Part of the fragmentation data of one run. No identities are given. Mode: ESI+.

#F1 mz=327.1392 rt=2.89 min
304.137 <100>; 189.043 <35>; 327.137 <23>; 290.889 <21>; 233.075 <20>; 233.846 <16>;
260.921 <16>; 316.051 <15>; 321.118 <14>; 299.885 <13>; 221.930 <13>; 277.114 <13>;
179.069 <12>; 294.211 <12>; 263.867 <11>; 272.867 <11>; 274.895 <11>; 232.924 <11>;
310.890 <10>; 144.079 <10>; 278.930 <10>; 277.097 <10>

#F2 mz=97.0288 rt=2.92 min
78.998 <100>

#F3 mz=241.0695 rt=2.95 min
241.068 <100>; 193.944 <28>; 221.928 <23>; 182.903 <21>; 211.952 <20>; 162.991 <19>;
175.934 <17>; 200.941 <16>; 222.025 <16>; 192.093 <16>; 185.903 <14>; 194.909 <14>;
198.957 <13>; 214.006 <13>; 184.942 <12>; 181.050 <12>; 219.060 <11>; 223.116 <11>;
203.913 <11>; 239.088 <11>; 222.925 <11>; 231.015 <8>

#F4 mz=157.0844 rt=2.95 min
157.084 <100>; 133.977 <11>; 124.975 <11>; 136.968 <6>; 155.046 <5>; 106.965 <5>;
138.963 <5>; 134.979 <5>; 102.969 <4>; 154.994 <4>; 139.998 <4>; 90.978 <4>;
125.969 <4>; 84.959 <4>; 110.009 <3>; 125.991 <3>; 109.099 <3>; 138.997 <2>;
116.986 <1>; 115.972 <1>

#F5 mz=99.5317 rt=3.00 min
88.023 <100>; 79.017 <36>; 97.028 <34>; 80.992 <33>; 77.998 <8>

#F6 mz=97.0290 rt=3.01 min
78.996 <100>

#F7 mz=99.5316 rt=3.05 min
79.017 <100>; 88.025 <94>; 97.028 <79>; 96.009 <27>; 97.007 <21>; 97.115 <5>

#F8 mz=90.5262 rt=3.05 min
88.023 <100>; 88.524 <55>; 87.004 <28>

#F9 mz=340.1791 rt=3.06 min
340.178 <100>; 338.176 <31>; 167.071 <26>; 224.892 <24>; 320.902 <22>; 266.856 <20>;
264.871 <18>; 261.153 <18>; 293.894 <17>; 292.878 <17>; 327.929 <17>; 293.862 <16>;
133.088 <16>; 182.048 <16>; 310.104 <16>; 266.059 <16>; 307.119 <16>; 338.104 <15>;
153.019 <14>; 161.120 <14>; 284.896 <14>; 196.909 <14>

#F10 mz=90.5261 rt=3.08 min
88.022 <100>; 79.017 <42>

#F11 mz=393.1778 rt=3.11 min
370.173 <100>; 233.069 <25>; 370.677 <23>; 277.099 <22>; 189.043 <21>; 207.054 <14>;
251.080 <10>; 360.187 <10>; 371.174 <7>; 279.098 <6>; 333.376 <6>; 348.652 <6>;
348.165 <5>; 359.691 <5>; 371.203 <5>; 318.866 <5>; 276.890 <5>; 388.886 <5>;
351.101 <5>; 382.949 <5>; 376.224 <4>; 359.180 <4>

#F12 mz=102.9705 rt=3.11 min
88.023 <100>; 84.958 <99>; 90.526 <21>; 102.967 <14>; 91.249 <4>; 99.672 <3>

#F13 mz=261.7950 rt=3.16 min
261.793 <100>; 100.992 <47>; 196.086 <46>; 207.051 <36>; 251.078 <35>; 189.045 <34>;
233.065 <34>; 155.920 <31>; 174.975 <28>; 230.932 <26>; 167.933 <23>; 245.111 <23>;
203.928 <21>; 201.911 <21>; 243.125 <21>; 145.020 <20>; 242.922 <20>; 181.169 <20>;
242.998 <20>; 255.929 <19>; 235.169 <19>; 205.061 <18>

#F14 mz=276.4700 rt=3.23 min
266.955 <100>; 207.058 <49>; 252.956 <42>; 251.082 <41>; 262.122 <41>; 196.085 <38>;
233.075 <38>; 260.918 <37>; 152.056 <36>; 202.083 <34>; 234.956 <33>; 248.946 <33>;
252.975 <29>; 218.096 <28>; 257.965 <26>; 261.049 <26>; 184.079 <24>; 187.024 <24>;
163.029 <23>; 265.107 <23>; 267.945 <23>; 230.940 <23>

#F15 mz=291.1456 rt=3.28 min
291.145 <100>; 251.078 <20>; 233.069 <14>; 207.058 <12>; 277.095 <8>; 289.121 <7>;
161.066 <6>; 205.096 <5>; 241.023 <5>; 177.113 <5>; 197.085 <5>; 227.101 <4>;
284.128 <4>; 160.063 <4>; 270.096 <4>; 141.004 <4>; 262.182 <4>; 271.925 <4>;
189.044 <4>; 240.112 <4>; 195.054 <3>; 215.072 <3>

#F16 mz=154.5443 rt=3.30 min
105.033 <100>; 106.036 <15>; 143.998 <14>; 133.979 <10>; 143.034 <9>; 100.990 <8>;
137.013 <8>; 131.004 <7>

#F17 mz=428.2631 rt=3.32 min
133.086 <100>; 89.060 <58>; 177.113 <57>; 221.138 <17>; 155.099 <13>; 199.126 <9>;
283.173 <8>; 175.095 <7>; 134.090 <6>; 102.067 <6>; 243.153 <6>; 265.167 <5>;
239.148 <5>; 178.114 <5>; 107.069 <5>; 164.103 <4>; 327.201 <3>; 135.098 <3>;
146.096 <3>; 124.080 <3>; 91.075 <3>; 309.193 <3>

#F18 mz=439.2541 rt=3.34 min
133.120 <100>; 89.083 <71>; 177.159 <37>; 232.191 <29>; 221.198 <25>; 175.143 <21>;
188.152 <21>; 166.136 <18>; 283.249 <18>; 210.174 <15>; 144.118 <11>; 327.285 <11>;
305.236 <11>; 437.356 <10>; 117.124 <9>; 133.142 <9>; 131.104 <7>; 377.738 <7>;
349.273 <7>; 331.273 <7>; 435.328 <6>; 265.234 <6>

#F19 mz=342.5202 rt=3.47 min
133.087 <100>; 89.058 <55>; 177.111 <24>; 196.086 <24>; 87.045 <21>; 305.148 <20>;
145.841 <20>; 306.919 <20>; 315.661 <19>; 234.860 <19>; 240.103 <17>; 161.067 <17>;
334.018 <17>; 329.070 <16>; 261.913 <15>; 313.177 <15>; 102.068 <15>; 243.116 <15>;
270.123 <14>; 176.069 <14>; 310.896 <14>; 126.047 <14>

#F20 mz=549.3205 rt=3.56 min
133.083 <100>; 177.111 <93>; 89.060 <79>; 188.104 <20>; 243.120 <19>; 451.738 <15>;
209.088 <14>; 305.154 <14>; 493.506 <14>; 178.115 <14>; 210.117 <14>; 183.085 <14>;
238.047 <14>; 493.795 <14>; 393.220 <13>; 284.137 <12>; 315.097 <12>; 425.238 <12>;
527.288 <12>; 481.270 <11>; 404.238 <11>; 512.529 <11>

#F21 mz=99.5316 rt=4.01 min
88.024 <100>; 79.018 <26>; 97.030 <19>

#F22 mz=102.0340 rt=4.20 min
84.960 <100>; 88.023 <23>; 97.028 <19>; 97.020 <14>

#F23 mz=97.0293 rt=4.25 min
78.999 <100>

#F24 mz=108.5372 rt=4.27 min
79.016 <100>; 97.027 <51>; 99.016 <50>; 100.032 <40>; 88.022 <15>; 88.928 <15>;
98.868 <8>

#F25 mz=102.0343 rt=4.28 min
84.961 <100>; 88.023 <54>; 79.017 <25>; 97.028 <22>; 100.027 <13>

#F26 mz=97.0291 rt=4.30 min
82.132 <100>

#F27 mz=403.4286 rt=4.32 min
202.217 <100>; 403.432 <36>; 203.219 <23>; 312.893 <15>; 384.256 <12>; 285.830 <11>;
187.097 <10>; 185.213 <10>; 305.845 <10>; 301.862 <9>; 303.152 <9>; 360.948 <9>;
296.855 <8>; 356.279 <8>; 351.380 <8>; 123.118 <8>; 368.901 <7>; 233.130 <7>;
373.066 <7>; 338.902 <7>; 286.832 <7>; 338.870 <7>

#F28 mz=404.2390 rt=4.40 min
404.236 <100>; 103.076 <39>; 401.728 <31>; 402.238 <26>; 363.856 <21>; 272.041 <18>;
279.122 <18>; 368.879 <17>; 350.876 <16>; 187.906 <16>; 223.921 <15>; 335.801 <15>;
212.923 <15>; 402.319 <15>; 332.867 <14>; 396.850 <14>; 302.179 <14>; 385.257 <14>;
323.208 <14>; 89.059 <14>; 239.095 <13>; 317.175 <13>

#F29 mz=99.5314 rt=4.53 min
88.024 <100>; 97.029 <55>; 79.017 <40>; 98.031 <9>

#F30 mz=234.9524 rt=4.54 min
234.952 <100>; 216.061 <22>; 233.092 <22>; 174.906 <20>; 180.917 <19>; 200.926 <16>;
228.954 <16>; 216.930 <8>; 207.086 <4>

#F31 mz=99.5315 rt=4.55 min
88.026 <100>; 97.028 <99>; 79.019 <22>; 97.007 <16>; 79.066 <16>; 89.016 <6>;
88.922 <3>

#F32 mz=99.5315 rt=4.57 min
88.023 <100>; 97.029 <30>; 79.016 <16>; 96.011 <10>; 82.013 <8>; 88.926 <4>;
94.092 <2>

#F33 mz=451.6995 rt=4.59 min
103.075 <100>; 233.072 <79>; 305.130 <54>; 248.122 <54>; 366.876 <54>; 187.122 <50>;
209.779 <47>; 430.840 <47>; 440.185 <45>; 191.971 <43>; 386.264 <43>; 133.087 <42>;
342.033 <41>; 345.888 <41>; 441.190 <41>; 403.238 <41>; 436.829 <41>; 329.186 <40>;
243.073 <40>; 277.127 <39>; 333.198 <38>; 421.233 <38>

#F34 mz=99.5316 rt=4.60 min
88.024 <100>; 79.019 <53>; 80.993 <40>; 97.028 <26>

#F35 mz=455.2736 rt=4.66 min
455.273 <100>; 452.765 <15>; 117.092 <13>; 147.102 <7>; 180.106 <5>; 103.074 <4>;
453.281 <4>; 231.145 <4>; 211.961 <4>; 452.260 <4>; 191.133 <4>; 438.242 <3>;
173.098 <3>; 409.371 <3>; 177.112 <3>; 263.920 <3>; 225.146 <3>; 284.854 <3>;
378.175 <3>; 403.217 <3>; 240.096 <3>; 270.191 <3>

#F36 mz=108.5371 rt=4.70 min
98.514 <100>; 108.537 <37>; 100.034 <33>; 106.537 <6>; 85.356 <5>

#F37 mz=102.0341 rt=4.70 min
84.960 <100>; 79.013 <17>; 79.066 <6>; 97.032 <4>

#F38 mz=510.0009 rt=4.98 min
498.493 <100>; 507.499 <61>; 508.001 <36>; 321.931 <19>; 507.822 <19>; 508.453 <15>;
210.119 <15>; 454.941 <15>; 464.818 <14>; 453.494 <13>; 268.937 <13>; 248.926 <13>;
506.821 <13>; 211.156 <13>; 276.970 <13>; 453.779 <12>; 174.111 <12>; 352.792 <12>;
485.307 <12>; 500.481 <12>; 340.915 <12>; 261.116 <11>

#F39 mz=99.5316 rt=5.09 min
97.030 <100>; 79.018 <82>; 88.022 <74>; 90.020 <17>; 87.002 <12>

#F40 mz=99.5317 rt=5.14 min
88.024 <100>; 97.029 <60>; 79.018 <41>; 96.005 <27>; 82.008 <15>; 80.998 <12>;
88.076 <7>; 97.066 <3>

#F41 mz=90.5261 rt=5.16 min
88.023 <100>; 85.022 <25>; 88.521 <10>

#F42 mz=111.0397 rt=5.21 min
88.023 <100>; 79.018 <91>; 97.030 <35>; 108.019 <34>; 102.022 <30>; 99.011 <28>;
91.029 <19>; 90.870 <14>; 93.128 <6>

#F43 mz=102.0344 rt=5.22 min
84.960 <100>; 97.031 <22>

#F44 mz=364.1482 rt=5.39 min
359.143 <100>; 341.132 <82>; 190.955 <49>; 172.942 <29>; 323.116 <28>; 361.139 <19>;
360.143 <18>; 136.923 <14>; 344.874 <14>; 343.125 <12>; 154.932 <12>; 208.967 <11>;
279.911 <10>; 342.141 <10>; 303.191 <10>; 343.205 <8>; 345.128 <8>; 359.090 <7>;
325.157 <7>; 308.858 <6>; 208.992 <6>; 339.217 <6>

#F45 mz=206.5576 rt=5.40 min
105.034 <100>; 197.013 <43>; 106.037 <16>; 204.057 <14>; 179.007 <13>; 160.992 <12>;
195.054 <5>; 169.917 <5>; 197.048 <5>; 198.021 <5>; 187.028 <4>

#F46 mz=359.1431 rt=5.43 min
341.129 <100>; 359.141 <78>; 190.953 <33>; 172.943 <22>; 323.119 <21>; 342.132 <17>;
136.921 <10>; 343.127 <7>; 255.231 <6>; 324.117 <6>; 343.156 <6>; 305.126 <6>;
154.931 <5>; 208.965 <5>; 261.178 <3>; 262.931 <3>; 316.922 <3>; 125.077 <3>;
329.889 <3>; 277.216 <3>; 279.184 <3>; 150.113 <3>

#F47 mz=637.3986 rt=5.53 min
637.395 <100>; 634.905 <9>; 635.395 <5>; 133.084 <4>; 571.365 <4>; 117.092 <3>;
205.141 <3>; 174.067 <3>; 634.394 <3>; 598.373 <2>; 457.479 <2>; 418.874 <2>;
161.121 <2>; 253.142 <2>; 262.129 <2>; 587.471 <2>; 272.161 <2>; 634.716 <2>;
439.295 <2>; 103.078 <2>; 111.097 <2>; 539.378 <2>

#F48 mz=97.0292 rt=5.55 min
78.995 <100>

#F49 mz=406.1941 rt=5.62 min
406.194 <100>; 388.182 <47>; 389.186 <11>; 386.882 <7>; 269.183 <6>; 248.108 <5>;
334.326 <5>; 323.340 <4>; 278.104 <4>; 388.893 <4>; 224.119 <4>; 320.913 <4>;
390.356 <4>; 248.976 <4>; 274.157 <4>; 368.865 <4>; 161.082 <4>; 292.902 <3>;
264.027 <3>; 390.196 <3>; 315.838 <3>; 387.865 <3>

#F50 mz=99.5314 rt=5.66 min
88.023 <100>; 97.027 <72>; 79.018 <6>

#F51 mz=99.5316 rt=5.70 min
88.023 <100>; 97.028 <62>; 87.005 <21>; 79.017 <18>; 97.099 <3>

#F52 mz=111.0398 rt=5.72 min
90.525 <100>; 81.520 <67>; 99.530 <50>; 98.516 <39>; 90.614 <39>; 108.534 <30>;
91.030 <28>; 103.533 <15>; 105.946 <9>

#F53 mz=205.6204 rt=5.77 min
188.974 <100>; 170.959 <75>; 182.035 <72>; 103.028 <54>; 153.005 <54>; 200.050 <48>;
116.000 <45>; 95.087 <44>; 141.129 <34>; 187.026 <32>; 183.174 <18>; 188.149 <11>;
190.098 <11>; 186.840 <7>; 85.104 <6>

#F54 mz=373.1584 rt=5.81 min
355.148 <100>; 373.157 <92>; 190.954 <27>; 357.147 <16>; 356.145 <15>; 371.363 <14>;
371.173 <14>; 337.129 <13>; 172.943 <13>; 368.881 <11>; 225.094 <8>; 366.004 <8>;
275.187 <7>; 129.066 <6>; 274.182 <6>; 296.318 <6>; 369.728 <6>; 255.085 <6>;
253.043 <6>; 209.047 <6>; 322.899 <6>; 240.065 <6>

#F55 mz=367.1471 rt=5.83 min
287.190 <100>; 243.165 <55>; 261.172 <51>; 269.186 <48>; 323.207 <36>; 305.197 <34>;
279.176 <34>; 288.198 <28>; 225.150 <20>; 349.164 <16>; 259.156 <16>; 365.230 <16>;
277.094 <14>; 223.134 <14>; 160.070 <14>; 165.126 <14>; 299.280 <14>; 331.731 <13>;
263.209 <13>; 185.088 <13>; 331.185 <13>; 207.057 <13>

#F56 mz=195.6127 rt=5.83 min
176.981 <100>; 158.970 <26>; 112.927 <24>; 149.010 <22>; 146.952 <22>; 184.106 <19>;
184.961 <17>; 109.110 <16>; 83.930 <15>; 133.092 <13>; 179.120 <11>

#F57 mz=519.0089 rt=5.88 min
517.331 <100>; 507.500 <60>; 498.485 <20>; 510.519 <13>; 498.805 <12>; 120.033 <10>;
500.497 <10>; 511.515 <9>; 109.107 <9>; 503.441 <8>; 130.117 <8>; 424.808 <7>;
223.149 <7>; 274.903 <7>; 320.926 <7>; 484.884 <7>; 150.967 <7>; 498.657 <7>;
320.101 <7>; 321.967 <7>; 442.480 <7>; 510.005 <7>

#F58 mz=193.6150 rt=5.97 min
176.980 <100>; 149.010 <63>; 167.022 <51>; 182.108 <44>; 81.070 <25>; 95.109 <24>;
158.970 <24>; 163.094 <24>; 97.098 <24>; 174.974 <24>; 83.086 <23>; 156.959 <23>;
184.961 <23>; 95.090 <22>; 117.994 <19>; 135.046 <17>; 109.106 <16>; 191.132 <8>;
185.043 <4>

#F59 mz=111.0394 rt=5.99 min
99.532 <100>; 90.525 <83>; 91.028 <29>; 88.024 <26>; 100.034 <24>; 90.710 <14>

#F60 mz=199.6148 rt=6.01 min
188.107 <100>; 167.023 <86>; 131.003 <55>; 179.099 <49>; 149.013 <47>; 197.115 <26>;
135.122 <18>; 163.086 <18>; 141.128 <18>; 127.032 <14>; 97.983 <10>; 122.103 <10>;
185.032 <9>; 168.020 <8>; 164.986 <8>; 116.963 <8>; 139.112 <7>; 177.953 <7>;
111.080 <6>; 167.052 <6>; 121.103 <3>

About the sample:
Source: Homo sapiens
Acquired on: maXis
Study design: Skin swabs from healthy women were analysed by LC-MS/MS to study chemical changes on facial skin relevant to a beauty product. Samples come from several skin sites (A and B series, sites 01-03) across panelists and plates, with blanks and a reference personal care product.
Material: facial skin swab
Extract: ethanol-water 1:1
Clinical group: healthy
Method: C18 reverse phase, ESI positive, maXis
Project: Shiseido skin samples
